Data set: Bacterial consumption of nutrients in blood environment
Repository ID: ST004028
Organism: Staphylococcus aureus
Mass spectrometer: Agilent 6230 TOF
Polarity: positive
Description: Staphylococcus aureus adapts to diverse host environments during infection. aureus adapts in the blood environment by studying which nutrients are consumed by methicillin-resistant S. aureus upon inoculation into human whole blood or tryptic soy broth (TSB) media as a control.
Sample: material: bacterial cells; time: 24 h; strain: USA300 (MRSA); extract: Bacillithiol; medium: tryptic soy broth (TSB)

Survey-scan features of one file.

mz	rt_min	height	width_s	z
818.386	13.16	6.7e3	11	-
843.450	13.16	5.9e3	5	-
676.684	13.16	5.7e3	52	-
833.404	13.17	8.2e3	12	-
350.332	13.17	7.3e3	20	-
872.464	13.17	6.3e3	12	-
266.201	13.17	5.9e3	5	-
216.051	13.19	1.2e4	253	-
1008.505	13.19	6.6e3	40	-
884.466	13.19	6.5e3	7	-
808.436	13.19	6.2e3	9	-
849.449	13.19	5.9e3	10	-
916.477	13.19	5.9e3	10	-
904.474	13.19	5.9e3	18	-
965.493	13.21	6.9e3	13	-
883.469	13.21	6.7e3	13	-
1085.475	13.21	6.5e3	10	-
839.445	13.21	6.0e3	24	-
906.481	13.21	5.9e3	19	-
1041.462	13.22	6.8e3	7	-
958.495	13.22	6.7e3	12	-
896.474	13.22	6.4e3	18	-
878.461	13.22	6.2e3	8	-
949.497	13.22	5.8e3	9	1
909.486	13.22	5.8e3	6	-
861.461	13.22	5.7e3	21	1
844.462	13.24	6.1e3	11	-
1052.529	13.24	5.9e3	33	-
877.437	13.26	8.3e3	19	-
932.491	13.26	6.5e3	6	1
946.494	13.26	6.2e3	13	-
1009.525	13.26	6.2e3	15	-
837.445	13.26	6.0e3	12	-
957.503	13.26	5.8e3	21	-
897.469	13.27	6.6e3	23	-
945.495	13.27	5.9e3	16	-
804.429	13.27	5.8e3	19	-
311.268	13.29	8.9e3	4	-
281.251	13.29	8.2e3	5	-
310.212	13.29	8.0e3	16	-
952.382	13.29	7.5e3	8	-
830.445	13.29	6.4e3	9	-
756.418	13.29	6.3e3	58	-
268.252	13.31	9.3e3	7	-
247.195	13.32	1.6e4	4	-
254.240	13.34	3.4e4	6	-
827.440	13.34	7.3e3	16	-
200.035	13.34	6.7e3	42	-
357.283	13.36	1.1e4	12	-
280.207	13.36	9.2e3	9	-
379.289	13.37	8.8e3	5	-
158.005	13.39	4.9e4	147	-
964.483	13.39	7.9e3	19	-
833.411	13.39	7.5e3	11	-
419.782	13.39	7.5e3	7	-
921.449	13.39	7.0e3	11	-
1008.497	13.39	6.2e3	56	-
235.083	13.41	2.7e4	155	-
233.073	13.44	7.6e3	44	-
147.025	13.46	8.9e3	93	-
383.298	13.47	1.4e4	9	-
211.196	13.47	9.6e3	8	-
199.133	13.47	7.8e3	39	-
206.169	13.47	6.1e3	5	-
350.326	13.49	7.9e3	12	-
177.077	13.51	1.5e4	54	-
297.282	13.52	1.4e4	10	-
333.283	13.54	1.1e4	9	-
290.240	13.56	1.7e4	11	-
325.278	13.56	8.2e3	10	-
292.222	13.56	7.9e3	8	-
250.186	13.56	6.8e3	22	-
204.046	13.56	5.7e3	27	-
221.066	13.59	5.3e4	239	-
311.297	13.59	1.1e4	6	-
438.379	13.62	6.4e3	53	-
307.267	13.64	4.0e4	8	1
213.109	13.64	6.0e3	5	-
154.136	13.66	7.0e3	9	-
250.193	13.66	6.1e3	6	-
373.311	13.69	1.4e4	17	1
350.325	13.69	6.7e3	9	-
513.817	13.69	6.6e3	15	2
295.266	13.71	3.4e4	10	-
296.266	13.71	1.0e4	8	-
243.057	13.71	9.3e3	95	-
255.225	13.71	8.1e3	8	-
582.419	13.71	6.1e3	14	-
339.292	13.72	9.0e3	12	-
226.210	13.72	6.0e3	7	-
195.070	13.72	5.8e3	17	-
225.212	13.74	3.3e4	9	-
883.572	13.74	1.1e4	14	-
387.328	13.74	9.9e3	6	-
242.087	13.76	1.4e4	44	-
363.261	13.76	8.9e3	15	-
257.070	13.76	8.6e3	122	-
361.281	13.76	6.6e3	6	-
442.298	13.77	2.6e4	12	-
294.870	13.77	6.6e3	10	-
498.811	13.79	3.7e4	13	2
252.224	13.79	2.3e4	8	1
996.597	13.79	1.8e4	14	1
310.211	13.79	8.9e3	18	-
76.047	13.81	7.8e3	44	-
233.073	13.81	6.1e3	23	-
215.131	13.82	6.6e3	29	-
285.087	13.82	6.2e3	16	-
213.113	13.86	6.8e3	17	-
151.628	13.87	7.9e3	8	-
285.093	13.87	7.2e3	24	-
323.298	13.89	2.3e4	10	1
254.239	13.89	1.8e4	8	-
282.234	13.91	7.6e3	21	-
185.072	13.91	6.5e3	78	-
209.081	13.92	8.6e3	146	-
325.276	13.92	7.3e3	8	-
178.135	13.92	6.1e3	10	-
768.538	13.96	7.6e3	11	1
285.090	13.96	6.1e3	25	-
724.972	13.96	5.7e3	34	-
389.308	13.97	1.3e4	10	-
201.181	13.97	7.7e3	52	-
487.310	13.97	6.0e3	9	-
384.780	13.99	3.3e4	11	2
337.312	13.99	1.7e4	7	-
177.081	14.01	1.2e4	40	-
351.288	14.01	8.6e3	8	-
243.116	14.01	6.1e3	42	-
322.246	14.01	6.0e3	15	-
321.247	14.02	1.1e4	9	-
409.308	14.02	5.8e3	9	-
441.795	14.07	5.3e4	13	2
850.542	14.07	2.3e4	11	1
425.782	14.09	3.2e4	11	2
882.567	14.09	1.8e4	13	1
322.187	14.11	1.0e4	77	-
120.067	14.11	6.9e3	12	-
403.325	14.12	1.4e4	13	-
226.192	14.16	5.9e3	7	-
393.303	14.17	8.8e3	18	-
305.121	14.19	5.9e3	7	-
131.572	14.21	6.1e3	54	-
215.132	14.21	5.8e3	37	-
322.189	14.22	1.1e4	14	-
178.130	14.22	9.1e3	14	-
178.133	14.24	8.0e3	8	-
365.177	14.24	7.1e3	126	-
227.130	14.24	6.5e3	26	-
91.070	14.26	7.0e3	6	-
268.253	14.29	6.8e3	10	-
242.089	14.31	1.6e4	28	-
305.147	14.32	6.3e3	17	-
228.200	14.36	5.8e3	132	-
205.162	14.40	1.2e4	12	2
227.128	14.42	7.0e3	16	-
384.162	14.42	6.5e3	103	-
243.120	14.42	6.2e3	18	-
139.564	14.45	3.9e4	24	-
242.093	14.45	1.5e4	8	-
224.183	14.45	7.6e3	21	2
453.217	14.49	6.2e3	155	-
361.242	14.52	1.6e4	20	1
264.107	14.54	7.7e3	134	-
213.117	14.54	7.5e3	9	-
91.074	14.55	7.7e3	20	-
206.070	14.55	6.7e3	85	-
171.103	14.57	8.4e3	136	-
195.124	14.57	6.0e3	8	-
561.372	14.65	6.2e3	16	2
407.319	14.67	8.2e3	20	-
365.181	14.67	5.8e3	7	-
242.092	14.69	1.5e4	56	-
177.086	14.69	1.1e4	16	-
243.118	14.69	7.1e3	64	-
242.093	14.70	1.4e4	13	-
285.091	14.70	6.5e3	30	-
285.089	14.74	6.4e3	30	-
112.059	14.74	6.2e3	34	-
214.683	14.74	5.9e3	14	-
178.137	14.77	4.9e4	15	2
195.126	14.77	6.7e3	9	-
227.132	14.79	6.8e3	10	-
169.624	14.82	6.4e3	14	-
177.083	14.84	1.0e4	34	-
207.675	14.85	9.2e3	15	-
91.074	14.85	7.6e3	13	-
305.150	14.85	6.5e3	14	-
183.088	14.87	2.8e4	164	-
369.232	14.87	1.1e4	29	-
383.154	14.92	2.6e4	118	-
281.178	15.05	6.2e3	19	-
177.087	15.09	9.8e3	43	-
246.092	15.10	5.2e4	139	-
255.120	15.14	6.0e3	30	-
285.092	15.15	6.0e3	12	-
103.124	15.19	1.1e4	130	-
132.111	15.22	1.3e4	146	-
120.068	15.22	7.0e3	9	-
144.119	15.27	7.7e3	83	-
